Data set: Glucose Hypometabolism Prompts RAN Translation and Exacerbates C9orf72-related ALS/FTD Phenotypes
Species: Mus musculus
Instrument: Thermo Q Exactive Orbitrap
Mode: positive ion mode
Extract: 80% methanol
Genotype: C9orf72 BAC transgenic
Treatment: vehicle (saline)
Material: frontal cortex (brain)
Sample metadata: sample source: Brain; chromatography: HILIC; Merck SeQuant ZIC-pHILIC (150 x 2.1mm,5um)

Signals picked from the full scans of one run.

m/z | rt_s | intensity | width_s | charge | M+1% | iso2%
162.008 | 536 | 2.0e4 | 19 | - | - | -
431.248 | 536 | 2.0e4 | 8 | - | - | -
201.026 | 536 | 1.9e4 | 24 | - | - | -
152.099 | 536 | 1.7e4 | 36 | - | - | -
209.018 | 538 | 2.7e5 | 10 | - | - | -
121.039 | 538 | 1.3e5 | 12 | - | - | -
352.122 | 538 | 4.8e4 | 13 | - | - | -
160.096 | 538 | 4.2e4 | 40 | - | - | -
291.008 | 538 | 4.1e4 | 10 | - | - | -
224.112 | 538 | 4.1e4 | 14 | - | - | -
417.028 | 538 | 4.1e4 | 8 | - | - | -
306.985 | 538 | 3.5e4 | 8 | - | - | -
204.062 | 538 | 3.5e4 | 9 | - | - | -
184.071 | 538 | 3.3e4 | 10 | - | - | -
286.994 | 538 | 3.1e4 | 13 | - | - | -
439.010 | 538 | 2.7e4 | 6 | - | - | -
287.991 | 538 | 2.6e4 | 5 | - | - | -
163.139 | 538 | 2.5e4 | 34 | - | - | -
307.035 | 538 | 2.4e4 | 8 | - | - | -
202.107 | 538 | 2.2e4 | 35 | - | - | -
143.125 | 538 | 2.2e4 | 37 | - | - | -
388.988 | 538 | 1.9e4 | 9 | - | - | -
148.039 | 538 | 1.8e4 | 20 | - | - | -
288.143 | 538 | 1.7e4 | 8 | - | - | -
253.178 | 538 | 1.6e4 | 8 | - | - | -
180.101 | 539 | 5.0e4 | 33 | - | - | -
180.076 | 539 | 4.9e4 | 12 | - | - | -
334.973 | 539 | 4.7e4 | 12 | - | - | -
312.991 | 539 | 4.7e4 | 12 | - | - | -
304.174 | 539 | 3.7e4 | 47 | - | - | -
158.165 | 539 | 3.3e4 | 42 | - | - | -
313.002 | 539 | 2.4e4 | 10 | - | - | -
188.127 | 539 | 2.3e4 | 39 | - | - | -
289.174 | 539 | 2.2e4 | 9 | - | - | -
213.159 | 539 | 2.1e4 | 41 | - | - | -
234.169 | 539 | 2.1e4 | 44 | - | - | -
218.102 | 539 | 2.0e4 | 12 | - | - | -
76.075 | 539 | 1.8e4 | 36 | - | - | -
183.061 | 540 | 7.2e4 | 50 | - | - | -
171.089 | 540 | 4.8e4 | 14 | - | - | -
270.147 | 540 | 4.2e4 | 32 | - | - | -
117.065 | 540 | 3.5e4 | 37 | - | - | -
250.050 | 540 | 3.4e4 | 42 | - | - | -
153.065 | 540 | 3.2e4 | 32 | - | - | -
213.063 | 540 | 3.2e4 | 9 | - | - | -
131.117 | 540 | 3.1e4 | 41 | - | - | -
125.090 | 540 | 2.8e4 | 42 | - | - | -
161.070 | 540 | 2.5e4 | 44 | - | - | -
158.012 | 540 | 2.4e4 | 36 | - | - | -
178.107 | 540 | 2.3e4 | 15 | - | - | -
165.065 | 540 | 2.1e4 | 34 | - | - | -
216.079 | 540 | 1.9e4 | 37 | - | - | -
147.055 | 540 | 1.9e4 | 30 | - | - | -
149.059 | 540 | 1.7e4 | 31 | - | - | -
186.148 | 540 | 1.7e4 | 30 | - | - | -
197.089 | 541 | 2.3e5 | 12 | - | - | -
112.075 | 541 | 5.9e4 | 44 | - | - | -
148.060 | 541 | 3.6e4 | 41 | - | - | -
141.102 | 541 | 2.9e4 | 40 | - | - | -
137.107 | 541 | 2.7e4 | 39 | - | - | -
235.079 | 541 | 2.3e4 | 40 | - | - | -
208.132 | 541 | 2.0e4 | 34 | - | - | -
285.154 | 541 | 2.0e4 | 8 | - | - | -
179.127 | 541 | 1.9e4 | 36 | - | - | -
277.088 | 543 | 7.9e4 | 13 | - | - | -
294.144 | 543 | 6.9e4 | 13 | - | - | -
231.133 | 543 | 4.3e4 | 34 | - | - | -
129.102 | 543 | 4.2e4 | 49 | - | - | -
145.097 | 543 | 4.0e4 | 30 | - | - | -
111.055 | 544 | 1.2e5 | 247 | - | - | -
218.113 | 544 | 9.9e4 | 22 | - | - | -
177.086 | 544 | 5.5e4 | 10 | - | - | -
406.130 | 544 | 5.4e4 | 15 | - | - | -
123.099 | 544 | 1.9e4 | 35 | - | - | -
200.102 | 544 | 1.9e4 | 8 | - | - | -
209.138 | 544 | 1.8e4 | 32 | - | - | -
154.049 | 544 | 1.8e4 | 36 | - | - | -
272.133 | 544 | 1.8e4 | 5 | - | - | -
384.148 | 544 | 1.5e4 | 9 | - | - | -
340.196 | 545 | 7.1e4 | 12 | - | - | -
179.048 | 545 | 3.3e4 | 39 | - | - | -
92.070 | 545 | 2.7e4 | 37 | - | - | -
174.112 | 545 | 2.7e4 | 36 | - | - | -
185.091 | 545 | 2.6e4 | 41 | - | - | -
281.053 | 545 | 2.3e4 | 13 | - | - | -
186.112 | 545 | 2.2e4 | 25 | - | - | -
309.040 | 545 | 2.0e4 | 8 | - | - | -
265.076 | 545 | 1.9e4 | 8 | - | - | -
277.121 | 545 | 1.8e4 | 6 | - | - | -
159.099 | 545 | 1.7e4 | 36 | - | - | -
164.091 | 545 | 1.7e4 | 10 | - | - | -
103.086 | 547 | 1.4e5 | 42 | - | - | -
211.996 | 547 | 3.9e4 | 12 | - | - | -
405.198 | 547 | 3.4e4 | 44 | - | - | -
103.955 | 547 | 1.6e4 | 27 | - | - | -
205.068 | 548 | 2.8e5 | 13 | 1 | 7 | -
268.103 | 548 | 1.7e5 | 36 | 1 | 12 | -
170.969 | 548 | 1.2e5 | 13 | - | - | -
393.296 | 548 | 3.6e4 | 42 | - | - | -
441.153 | 548 | 2.6e4 | 13 | - | - | -
186.943 | 548 | 2.5e4 | 8 | - | - | -
287.981 | 548 | 1.8e4 | 9 | - | - | -
252.972 | 548 | 1.7e4 | 6 | - | - | -
261.120 | 548 | 1.6e4 | 27 | - | - | -
174.033 | 549 | 1.0e5 | 22 | - | - | -
160.071 | 549 | 6.5e4 | 9 | - | - | -
230.139 | 549 | 3.2e4 | 33 | - | - | -
235.128 | 549 | 3.2e4 | 9 | - | - | -
163.125 | 549 | 2.5e4 | 13 | - | - | -
152.081 | 549 | 2.5e4 | 40 | - | - | -
136.086 | 549 | 2.4e4 | 34 | - | - | -
188.139 | 549 | 2.2e4 | 14 | - | - | -
241.154 | 549 | 2.2e4 | 40 | - | - | -
189.123 | 549 | 2.1e4 | 25 | - | - | -
190.107 | 550 | 6.5e4 | 35 | - | - | -
596.215 | 550 | 5.9e4 | 14 | 1 | 32 | -
248.123 | 550 | 4.4e4 | 14 | - | - | -
191.102 | 550 | 3.6e4 | 12 | - | - | -
241.128 | 550 | 3.0e4 | 14 | - | - | -
208.127 | 550 | 2.1e4 | 23 | - | - | -
175.118 | 550 | 1.7e4 | 23 | - | - | -
188.091 | 550 | 1.6e4 | 23 | - | - | -
194.102 | 552 | 1.1e5 | 12 | - | - | -
140.070 | 552 | 1.1e5 | 13 | - | - | -
173.078 | 552 | 7.5e4 | 41 | - | - | -
172.115 | 552 | 7.3e4 | 42 | - | - | -
158.081 | 552 | 5.3e4 | 23 | - | - | -
407.109 | 552 | 3.8e4 | 12 | - | - | -
327.007 | 552 | 2.6e4 | 40 | - | - | -
233.062 | 552 | 2.6e4 | 17 | - | - | -
216.133 | 552 | 2.3e4 | 10 | - | - | -
210.169 | 552 | 2.3e4 | 39 | - | - | -
187.180 | 552 | 2.3e4 | 45 | - | - | -
152.047 | 552 | 1.6e4 | 9 | - | - | -
147.076 | 553 | 1.3e5 | 25 | - | - | -
168.122 | 553 | 1.1e5 | 47 | - | - | -
120.065 | 553 | 6.8e4 | 33 | - | - | -
185.114 | 553 | 6.2e4 | 46 | - | - | -
284.134 | 553 | 4.8e4 | 19 | - | - | -
150.054 | 553 | 3.8e4 | 41 | - | - | -
172.132 | 553 | 3.1e4 | 41 | - | - | -
232.128 | 553 | 3.1e4 | 14 | - | - | -
181.096 | 553 | 2.7e4 | 49 | - | - | -
400.242 | 553 | 2.6e4 | 40 | - | - | -
281.112 | 553 | 2.3e4 | 16 | - | - | -
204.109 | 553 | 2.2e4 | 7 | - | - | -
234.982 | 553 | 2.1e4 | 14 | - | - | -
174.148 | 553 | 1.7e4 | 30 | - | - | -
125.071 | 554 | 2.4e5 | 53 | - | - | -
86.060 | 554 | 1.5e5 | 161 | - | - | -
290.159 | 554 | 1.1e5 | 18 | - | - | -
163.125 | 554 | 2.7e4 | 35 | - | - | -
158.044 | 554 | 2.3e4 | 10 | - | - | -
204.097 | 554 | 2.3e4 | 14 | - | - | -
194.048 | 554 | 2.2e4 | 16 | - | - | -
278.902 | 554 | 1.8e4 | 12 | - | - | -
197.053 | 556 | 1.4e5 | 12 | - | - | -
175.071 | 556 | 9.8e4 | 12 | - | - | -
96.044 | 556 | 8.1e4 | 51 | - | - | -
165.113 | 556 | 4.9e4 | 44 | - | - | -
263.159 | 556 | 4.1e4 | 12 | - | - | -
400.886 | 556 | 2.6e4 | 25 | - | - | -
186.995 | 556 | 2.5e4 | 42 | - | - | -
70.065 | 556 | 2.3e4 | 36 | - | - | -
184.107 | 556 | 1.8e4 | 35 | - | - | -
199.107 | 556 | 1.8e4 | 40 | - | - | -
88.075 | 557 | 2.8e5 | 23 | - | - | -
127.050 | 557 | 2.3e5 | 12 | - | - | -
90.091 | 557 | 1.1e5 | 53 | - | - | -
163.139 | 557 | 2.8e4 | 18 | - | - | -
168.945 | 557 | 2.7e4 | 42 | - | - | -
147.112 | 557 | 1.9e4 | 14 | - | - | -
226.047 | 557 | 1.8e4 | 27 | - | - | -
184.063 | 558 | 1.7e5 | 16 | - | - | -
154.086 | 558 | 1.2e5 | 21 | 1 | 10 | -
163.053 | 558 | 1.1e5 | 37 | - | - | -
322.909 | 558 | 7.4e4 | 27 | - | - | -
233.914 | 558 | 6.2e4 | 31 | - | - | -
106.089 | 558 | 5.0e4 | 17 | - | - | -
146.018 | 558 | 4.4e4 | 40 | - | - | -
169.097 | 558 | 4.3e4 | 47 | - | - | -
168.065 | 558 | 3.9e4 | 41 | - | - | -
209.034 | 558 | 3.2e4 | 14 | - | - | -
207.097 | 558 | 2.9e4 | 10 | - | - | -
365.173 | 558 | 2.5e4 | 10 | - | - | -
321.912 | 558 | 2.2e4 | 22 | - | - | -
159.076 | 558 | 2.1e4 | 37 | - | - | -
371.112 | 558 | 1.9e4 | 9 | - | - | -
174.075 | 558 | 1.9e4 | 27 | - | - | -
83.063 | 558 | 1.7e4 | 8 | - | - | -
196.125 | 558 | 1.7e4 | 21 | - | - | -
109.076 | 560 | 9.0e4 | 35 | - | - | -
186.123 | 560 | 7.5e4 | 44 | - | - | -
212.148 | 560 | 4.3e4 | 45 | - | - | -
188.035 | 560 | 3.2e4 | 8 | - | - | -
257.098 | 560 | 2.8e4 | 32 | - | - | -
165.136 | 560 | 2.7e4 | 46 | - | - | -
140.081 | 560 | 2.6e4 | 41 | - | - | -
251.184 | 560 | 2.6e4 | 40 | - | - | -
244.931 | 560 | 2.2e4 | 47 | - | - | -
317.173 | 560 | 1.9e4 | 14 | - | - | -
168.113 | 560 | 1.7e4 | 25 | - | - | -
214.179 | 560 | 1.5e4 | 19 | - | - | -
263.073 | 561 | 2.8e5 | 14 | 1 | 9 | -
174.087 | 561 | 2.6e5 | 12 | 1 | 7 | -
156.076 | 561 | 9.3e4 | 36 | - | - | -
260.171 | 561 | 7.1e4 | 17 | - | - | -
155.081 | 561 | 6.3e4 | 46 | - | - | -
179.063 | 561 | 4.7e4 | 46 | - | - | -
146.092 | 561 | 2.9e4 | 27 | - | - | -
228.195 | 561 | 2.9e4 | 40 | - | - | -
201.086 | 561 | 2.1e4 | 8 | - | - | -
167.117 | 561 | 1.7e4 | 8 | - | - | -
148.096 | 562 | 2.4e5 | 45 | - | - | -
276.143 | 562 | 1.8e5 | 10 | - | - | -
230.113 | 562 | 1.2e5 | 9 | - | - | -
231.144 | 562 | 8.1e4 | 10 | - | - | -
138.055 | 562 | 5.6e4 | 55 | - | - | -
168.076 | 562 | 5.5e4 | 32 | - | - | -
167.081 | 562 | 5.2e4 | 50 | - | - | -
235.912 | 562 | 5.0e4 | 33 | - | - | -
128.081 | 562 | 4.9e4 | 40 | - | - | -
206.102 | 562 | 4.7e4 | 14 | - | - | -
106.083 | 562 | 3.9e4 | 17 | - | - | -
321.164 | 562 | 3.7e4 | 14 | - | - | -
261.143 | 562 | 3.6e4 | 6 | - | - | -
241.079 | 562 | 3.5e4 | 6 | - | - | -
239.138 | 562 | 3.5e4 | 42 | - | - | -
202.070 | 562 | 2.9e4 | 8 | - | - | -
107.083 | 562 | 2.6e4 | 13 | - | - | -
229.117 | 562 | 2.5e4 | 31 | - | - | -
308.090 | 562 | 1.9e4 | 30 | - | - | -
228.097 | 562 | 1.6e4 | 8 | - | - | -
233.149 | 563 | 2.1e5 | 9 | 1 | 8 | -
243.108 | 563 | 9.2e4 | 9 | - | - | -
198.974 | 563 | 6.9e4 | 6 | - | - | -
276.191 | 563 | 6.4e4 | 9 | - | - | -
177.086 | 563 | 5.0e4 | 9 | - | - | -
113.107 | 563 | 4.2e4 | 46 | - | - | -
207.158 | 563 | 4.1e4 | 44 | - | - | -
220.024 | 563 | 3.8e4 | 6 | - | - | -
271.073 | 563 | 2.9e4 | 40 | - | - | -
119.060 | 563 | 2.8e4 | 42 | - | - | -
127.058 | 563 | 1.7e4 | 26 | - | - | -
181.162 | 565 | 9.4e4 | 60 | - | - | -
198.112 | 565 | 8.9e4 | 45 | - | - | -
262.127 | 565 | 7.9e4 | 10 | - | - | -
137.070 | 565 | 6.7e4 | 49 | - | - | -
114.055 | 565 | 4.5e4 | 47 | - | - | -
191.163 | 565 | 2.9e4 | 41 | - | - | -
113.090 | 565 | 2.5e4 | 36 | - | - | -
198.088 | 566 | 2.2e5 | 9 | - | - | -
203.138 | 566 | 1.9e5 | 10 | - | - | -
356.076 | 566 | 1.2e5 | 12 | - | - | -
214.090 | 566 | 9.5e4 | 46 | - | - | -
155.010 | 566 | 8.6e4 | 6 | - | - | -
170.095 | 566 | 7.9e4 | 24 | - | - | -
440.059 | 566 | 5.2e4 | 5 | - | - | -
122.060 | 566 | 5.0e4 | 42 | - | - | -
76.039 | 566 | 2.1e4 | 44 | - | - | -
384.064 | 567 | 1.8e5 | 6 | - | - | -
210.053 | 567 | 1.4e5 | 6 | - | - | -
235.024 | 567 | 6.7e4 | 7 | - | - | -
193.143 | 567 | 6.5e4 | 46 | - | - | -
344.167 | 567 | 6.3e4 | 9 | - | - | -
469.196 | 567 | 6.0e4 | 7 | - | - | -
221.017 | 567 | 5.7e4 | 7 | - | - | -
198.042 | 568 | 1.9e5 | 14 | - | - | -
362.093 | 568 | 1.6e5 | 6 | - | - | -
277.082 | 568 | 1.2e5 | 7 | - | - | -
176.040 | 568 | 8.6e4 | 5 | - | - | -
258.091 | 570 | 2.3e5 | 13 | - | - | -
361.086 | 570 | 1.0e5 | 9 | - | - | -
340.099 | 570 | 8.2e4 | 6 | - | - | -
110.060 | 570 | 5.0e4 | 6 | - | - | -
184.073 | 571 | 2.1e5 | 13 | - | - | -
316.162 | 571 | 1.3e5 | 6 | - | - | -
673.297 | 572 | 3.0e5 | 6 | - | - | -
241.128 | 572 | 2.3e5 | 11 | - | - | -
284.105 | 572 | 2.2e5 | 10 | - | - | -
132.043 | 572 | 1.7e5 | 7 | - | - | -
130.086 | 573 | 1.3e5 | 5 | - | - | -
777.349 | 573 | 1.2e5 | 6 | - | - | -
115.050 | 574 | 2.7e5 | 6 | - | - | -
249.155 | 574 | 2.0e5 | 25 | - | - | -
124.999 | 574 | 1.4e5 | 6 | - | - | -
493.151 | 574 | 1.3e5 | 7 | - | - | -
230.044 | 577 | 5.6e4 | 19 | - | - | -
72.055 | 579 | 3.0e5 | 19 | - | - | -
852.955 | 579 | 1.9e5 | 7 | 2 | 64 | -
177.074 | 579 | 1.5e5 | 14 | - | - | -
271.070 | 580 | 1.3e5 | 11 | - | - | -
798.410 | 582 | 1.5e5 | 7 | - | - | -
918.488 | 582 | 8.1e4 | 7 | - | - | -
110.060 | 582 | 4.7e4 | 21 | - | - | -
263.118 | 583 | 7.8e4 | 8 | - | - | -
112.050 | 583 | 5.2e4 | 6 | - | - | -
130.086 | 584 | 1.4e5 | 7 | - | - | -
255.144 | 585 | 2.2e5 | 16 | - | - | -
115.063 | 588 | 1.6e5 | 30 | - | - | -
245.135 | 588 | 1.4e5 | 21 | - | - | -
186.105 | 589 | 2.1e5 | 11 | - | - | -
140.106 | 589 | 1.6e5 | 35 | - | - | -
372.317 | 589 | 1.5e5 | 36 | - | - | -
307.109 | 590 | 9.1e4 | 7 | - | - | -
91.052 | 590 | 5.0e4 | 15 | - | - | -
383.145 | 590 | 5.0e4 | 6 | - | - | -
74.060 | 591 | 3.1e5 | 13 | - | - | -
195.122 | 591 | 1.9e5 | 23 | - | - | -
126.127 | 591 | 1.2e5 | 30 | - | - | -
376.175 | 591 | 9.9e4 | 6 | - | - | -
295.097 | 591 | 5.5e4 | 9 | - | - | -
176.040 | 593 | 1.8e5 | 16 | - | - | -
277.161 | 593 | 1.4e5 | 9 | - | - | -
132.036 | 594 | 2.8e5 | 10 | - | - | -
132.115 | 594 | 2.0e5 | 9 | - | - | -
252.077 | 594 | 1.7e5 | 11 | - | - | -
87.055 | 594 | 3.5e4 | 10 | - | - | -
126.102 | 595 | 1.6e5 | 17 | - | - | -
186.184 | 595 | 9.0e4 | 17 | - | - | -
287.145 | 595 | 4.4e4 | 9 | - | - | -
245.106 | 596 | 2.6e5 | 26 | - | - | -
164.029 | 596 | 2.2e5 | 12 | - | - | -
132.117 | 596 | 2.2e5 | 12 | - | - | -
218.101 | 596 | 3.4e4 | 10 | - | - | -
210.053 | 597 | 2.0e5 | 18 | - | - | -
90.091 | 597 | 1.0e5 | 7 | - | - | -
115.086 | 597 | 7.9e4 | 30 | - | - | -
218.132 | 597 | 7.6e4 | 12 | - | - | -
198.112 | 597 | 6.8e4 | 10 | - | - | -
198.042 | 597 | 6.4e4 | 12 | - | - | -
124.075 | 597 | 5.5e4 | 16 | - | - | -
329.004 | 597 | 3.3e4 | 20 | - | - | -
178.058 | 599 | 2.1e5 | 16 | - | - | -
162.112 | 599 | 1.7e5 | 16 | - | - | -
104.992 | 599 | 2.1e4 | 9 | - | - | -
200.040 | 600 | 8.4e4 | 6 | - | - | -
200.022 | 600 | 6.5e4 | 24 | - | - | -
97.076 | 600 | 5.7e4 | 20 | - | - | -
156.138 | 600 | 5.2e4 | 5 | - | - | -
204.122 | 600 | 4.7e4 | 14 | - | - | -
236.112 | 601 | 1.8e5 | 15 | - | - | -
112.112 | 601 | 6.6e4 | 15 | - | - | -
182.031 | 601 | 6.2e4 | 18 | - | - | -
72.081 | 601 | 4.8e4 | 15 | - | - | -
223.057 | 601 | 4.5e4 | 16 | - | - | -
145.984 | 601 | 3.1e4 | 9 | - | - | -
157.073 | 602 | 1.4e5 | 23 | - | - | -
166.097 | 602 | 1.1e5 | 23 | - | - | -
128.953 | 602 | 8.8e4 | 10 | - | - | -
149.070 | 602 | 8.3e4 | 16 | - | - | -
279.117 | 602 | 6.4e4 | 9 | - | - | -
235.024 | 602 | 5.4e4 | 18 | - | - | -
155.117 | 602 | 5.2e4 | 15 | - | - | -
88.112 | 602 | 4.7e4 | 9 | - | - | -
179.063 | 602 | 4.6e4 | 6 | - | - | -
126.091 | 602 | 4.3e4 | 15 | - | - | -
185.114 | 602 | 4.0e4 | 6 | - | - | -
112.022 | 602 | 3.9e4 | 4 | - | - | -
119.060 | 602 | 3.0e4 | 12 | - | - | -
184.096 | 604 | 2.4e5 | 22 | - | - | -
291.020 | 604 | 1.1e5 | 7 | - | - | -
137.070 | 604 | 1.1e5 | 21 | - | - | -
140.010 | 604 | 7.0e4 | 7 | - | - | -
124.039 | 604 | 6.2e4 | 15 | - | - | -
536.163 | 604 | 4.5e4 | 6 | - | - | -
168.076 | 604 | 3.9e4 | 10 | - | - | -
108.068 | 604 | 3.7e4 | 10 | - | - | -
344.088 | 604 | 1.6e4 | 6 | - | - | -
269.038 | 605 | 2.0e5 | 9 | - | - | -
176.091 | 605 | 1.5e5 | 13 | - | - | -
194.102 | 605 | 1.1e5 | 14 | - | - | -
113.070 | 605 | 9.4e4 | 19 | - | - | -
162.075 | 605 | 8.5e4 | 10 | - | - | -
225.071 | 605 | 8.3e4 | 9 | - | - | -
152.070 | 605 | 6.9e4 | 12 | - | - | -
155.081 | 605 | 6.1e4 | 16 | - | - | -
138.091 | 605 | 5.7e4 | 11 | - | - | -
173.020 | 605 | 4.8e4 | 6 | - | - | -
370.195 | 605 | 4.4e4 | 9 | - | - | -
124.112 | 605 | 4.3e4 | 12 | - | - | -
322.909 | 605 | 4.1e4 | 6 | - | - | -
138.065 | 605 | 4.0e4 | 5 | - | - | -
234.076 | 606 | 1.9e5 | 17 | - | - | -
207.123 | 606 | 1.5e5 | 21 | - | - | -
163.053 | 606 | 1.1e5 | 18 | - | - | -
156.069 | 606 | 8.3e4 | 11 | - | - | -
175.107 | 606 | 8.2e4 | 15 | - | - | -
114.127 | 606 | 7.7e4 | 10 | - | - | -
268.103 | 606 | 7.6e4 | 7 | - | - | -
322.105 | 606 | 7.5e4 | 12 | - | - | -
136.075 | 606 | 6.8e4 | 17 | - | - | -
120.055 | 606 | 6.3e4 | 22 | - | - | -
120.101 | 606 | 6.2e4 | 12 | - | - | -
199.038 | 606 | 4.9e4 | 10 | - | - | -
235.912 | 606 | 4.6e4 | 7 | - | - | -
127.050 | 606 | 4.2e4 | 7 | - | - | -
109.076 | 606 | 4.1e4 | 12 | - | - | -
122.060 | 606 | 3.8e4 | 14 | - | - | -
129.102 | 606 | 3.8e4 | 16 | - | - | -
